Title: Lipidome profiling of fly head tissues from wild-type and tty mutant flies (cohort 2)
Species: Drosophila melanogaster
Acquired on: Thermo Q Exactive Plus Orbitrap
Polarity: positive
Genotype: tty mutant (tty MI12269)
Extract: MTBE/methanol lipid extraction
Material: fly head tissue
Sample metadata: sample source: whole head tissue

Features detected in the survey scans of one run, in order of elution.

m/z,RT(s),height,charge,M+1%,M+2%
344.984,677,1.5e5,-,-,-
532.337,677,3.0e5,1,26,-
427.273,677,1.9e5,-,-,-
692.988,677,1.2e5,-,-,-
926.632,678,1.3e5,2,76,-
958.456,679,4.1e5,1,65,20
905.403,679,2.8e5,1,19,-
434.375,679,2.4e5,1,39,28
566.462,679,1.6e5,-,-,-
904.620,679,1.5e5,-,-,-
943.420,680,1.5e5,-,-,-
944.417,680,1.6e5,1,69,-
390.321,681,3.0e5,1,14,-
391.314,681,3.0e5,-,-,-
916.409,681,1.9e5,1,69,21
414.300,681,1.7e5,-,-,-
371.307,681,1.4e5,-,-,-
406.344,682,9.0e5,1,26,31
883.610,682,1.2e5,-,-,-
918.887,682,1.7e5,2,122,-
317.320,682,1.5e5,1,27,-
939.910,682,1.2e5,2,107,-
389.317,683,8.9e5,-,-,-
413.296,683,7.4e5,-,-,-
902.895,683,6.2e5,1,27,-
990.355,683,4.2e5,1,29,-
523.302,683,3.8e5,1,33,-
1046.962,683,3.6e5,1,33,-
335.330,683,3.0e5,1,30,-
882.606,683,2.3e5,2,88,-
1047.463,683,2.0e5,1,27,-
905.121,683,1.6e5,-,-,-
365.266,683,1.3e5,-,-,-
1186.073,683,1.1e5,2,191,-
475.172,683,1.1e5,-,-,-
356.292,683,1.0e5,-,-,-
332.292,683,5.2e5,1,22,-
518.347,683,2.3e5,1,42,-
317.185,683,1.6e5,-,-,-
547.458,683,1.6e5,1,35,-
443.222,683,1.5e5,1,23,-
479.177,683,1.1e5,-,-,-
365.302,683,1.1e5,-,-,-
437.255,683,1.0e5,-,-,-
343.284,683,1.0e5,-,-,-
310.310,684,4.2e5,1,28,-
393.169,684,1.3e5,-,-,-
989.352,684,6.8e5,-,-,-
465.217,684,2.8e5,-,-,-
1185.571,684,2.7e5,1,79,-
355.215,684,2.0e5,-,-,-
522.436,684,1.8e5,1,33,-
459.352,684,1.2e5,-,-,-
617.536,684,1.2e5,-,-,-
478.177,685,3.4e5,-,-,-
1046.460,685,2.4e5,-,-,-
527.391,685,1.0e5,-,-,-
377.197,685,2.6e5,1,21,-
421.277,685,1.9e5,-,-,-
341.305,686,3.5e5,1,21,-
415.273,686,2.0e5,-,-,-
579.433,686,1.3e5,1,51,-
860.593,686,2.3e5,2,111,-
384.217,686,2.0e5,-,-,-
459.200,686,1.9e5,1,22,-
968.687,686,1.2e5,-,-,-
463.300,687,1.2e5,-,-,-
545.504,688,2.1e5,-,-,-
839.583,688,1.4e5,-,-,-
502.410,689,2.0e5,1,30,-
411.325,689,1.7e5,-,-,-
838.580,689,2.7e5,2,90,-
397.271,689,2.2e5,-,-,-
460.363,690,1.4e5,-,-,-
451.318,691,8.9e5,-,-,-
483.365,691,1.7e5,1,29,-
605.449,691,1.3e5,-,-,-
861.597,691,1.3e5,-,-,-
817.570,691,1.2e5,-,-,-
924.661,691,1.1e5,1,53,-
452.321,693,2.7e5,1,17,-
478.410,693,1.6e5,-,-,-
395.330,693,4.8e5,1,32,-
377.320,693,3.5e5,1,29,-
318.938,693,2.1e5,-,-,-
429.336,693,1.5e5,-,-,-
397.203,693,1.4e5,-,-,-
794.554,695,2.9e5,1,44,-
305.244,695,2.7e5,1,24,-
761.484,695,1.1e5,1,49,-
872.527,695,1.1e5,1,45,-
631.464,695,7.8e5,1,41,10
343.200,695,7.2e5,1,20,6
403.213,695,6.9e5,1,21,-
381.231,695,5.4e5,1,23,-
447.293,695,3.5e5,-,-,-
816.567,695,3.0e5,2,79,-
419.185,695,3.0e5,1,21,60
713.467,695,2.1e5,1,41,-
485.216,695,1.8e5,-,-,-
